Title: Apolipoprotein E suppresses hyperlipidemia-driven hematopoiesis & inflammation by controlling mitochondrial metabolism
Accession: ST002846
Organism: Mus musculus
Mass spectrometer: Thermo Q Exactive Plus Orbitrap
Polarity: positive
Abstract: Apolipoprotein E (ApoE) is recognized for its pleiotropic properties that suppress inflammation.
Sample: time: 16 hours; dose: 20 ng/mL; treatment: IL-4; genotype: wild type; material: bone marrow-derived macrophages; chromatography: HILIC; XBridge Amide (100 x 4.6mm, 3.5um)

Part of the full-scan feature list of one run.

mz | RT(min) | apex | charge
83.057 | 0.07 | 8.1e4 | -
145.170 | 0.10 | 8.7e5 | 1
100.112 | 0.10 | 4.6e5 | -
183.162 | 0.10 | 4.2e5 | -
118.123 | 0.10 | 2.9e5 | -
173.201 | 0.10 | 2.4e5 | -
143.154 | 0.10 | 1.9e5 | -
210.181 | 0.10 | 1.7e5 | -
212.212 | 0.10 | 1.6e5 | -
185.159 | 0.10 | 1.3e5 | -
169.170 | 0.10 | 1.1e5 | -
87.092 | 0.10 | 1.1e5 | -
168.126 | 0.10 | 1.0e5 | -
171.185 | 0.10 | 8.5e4 | -
125.107 | 0.10 | 6.9e4 | -
238.228 | 0.13 | 1.0e6 | 1
210.196 | 0.13 | 6.2e5 | 1
185.165 | 0.13 | 4.6e5 | -
140.126 | 0.13 | 1.5e5 | -
338.163 | 0.13 | 1.4e5 | -
74.120 | 0.13 | 1.4e5 | -
224.892 | 0.13 | 1.2e5 | -
225.029 | 0.13 | 1.0e5 | -
141.913 | 0.13 | 9.5e4 | -
208.918 | 0.13 | 7.4e4 | -
288.192 | 0.13 | 7.1e4 | -
284.207 | 0.13 | 6.4e4 | -
72.081 | 0.16 | 4.3e5 | -
117.113 | 0.16 | 1.1e5 | -
159.149 | 0.19 | 5.5e5 | 1
115.123 | 0.19 | 4.3e5 | -
182.165 | 0.19 | 2.6e5 | -
83.058 | 0.19 | 1.1e5 | -
183.149 | 0.30 | 7.2e4 | -
114.066 | 0.45 | 8.7e5 | -
96.064 | 0.45 | 1.1e5 | -
101.071 | 0.47 | 1.2e6 | -
69.045 | 0.47 | 1.3e5 | -
125.082 | 0.47 | 1.1e5 | -
126.077 | 0.47 | 1.0e5 | -
111.067 | 0.47 | 9.2e4 | -
112.062 | 0.47 | 7.8e4 | -
127.073 | 0.47 | 6.6e4 | -
123.055 | 0.68 | 5.8e5 | -
114.066 | 0.73 | 8.8e5 | -
134.071 | 0.88 | 1.0e5 | -
136.940 | 1.25 | 1.6e6 | -
186.058 | 1.25 | 2.9e5 | -
114.066 | 1.39 | 8.6e5 | -
101.071 | 1.48 | 1.1e6 | -
79.029 | 1.48 | 6.2e5 | -
83.058 | 1.48 | 1.1e5 | -
80.993 | 1.48 | 9.9e4 | -
108.068 | 1.54 | 3.3e5 | -
97.076 | 1.54 | 1.8e5 | -
114.066 | 1.71 | 8.3e5 | -
101.071 | 1.85 | 1.1e6 | -
274.274 | 2.06 | 1.1e5 | -
83.063 | 2.14 | 1.0e5 | -
351.158 | 2.26 | 2.0e5 | 1
331.061 | 2.26 | 1.6e5 | -
267.006 | 2.26 | 1.5e5 | -
310.131 | 2.26 | 1.5e5 | -
210.053 | 2.26 | 1.4e5 | -
194.079 | 2.26 | 8.2e4 | -
282.980 | 2.26 | 7.9e4 | -
315.087 | 2.26 | 7.2e4 | -
445.233 | 2.29 | 1.2e5 | -
402.098 | 2.29 | 6.7e4 | -
96.922 | 2.32 | 4.9e5 | -
98.919 | 2.32 | 1.3e5 | -
230.248 | 2.32 | 9.5e4 | -
202.969 | 2.34 | 6.5e5 | 1
218.943 | 2.34 | 6.0e5 | -
146.019 | 2.34 | 5.7e5 | -
281.090 | 2.34 | 4.0e5 | 1
186.995 | 2.34 | 3.7e5 | -
234.917 | 2.34 | 1.5e5 | -
300.946 | 2.34 | 1.1e5 | -
284.972 | 2.34 | 1.1e5 | -
409.183 | 2.34 | 1.1e5 | -
453.209 | 2.34 | 8.8e4 | -
388.254 | 2.34 | 7.5e4 | -
220.941 | 2.34 | 7.4e4 | -
393.209 | 2.34 | 6.8e4 | -
81.988 | 2.37 | 4.4e5 | -
200.023 | 2.37 | 2.2e5 | -
170.129 | 2.37 | 1.9e5 | -
305.157 | 2.37 | 1.5e5 | -
365.157 | 2.37 | 1.1e5 | -
321.131 | 2.37 | 1.1e5 | -
294.929 | 2.37 | 9.5e4 | -
344.227 | 2.37 | 9.2e4 | -
198.011 | 2.37 | 8.5e4 | -
349.183 | 2.37 | 7.8e4 | -
360.957 | 2.37 | 6.7e4 | -
129.139 | 2.37 | 6.7e4 | -
222.055 | 2.40 | 1.3e6 | 1
206.077 | 2.40 | 1.1e6 | 1
101.071 | 2.40 | 1.1e6 | -
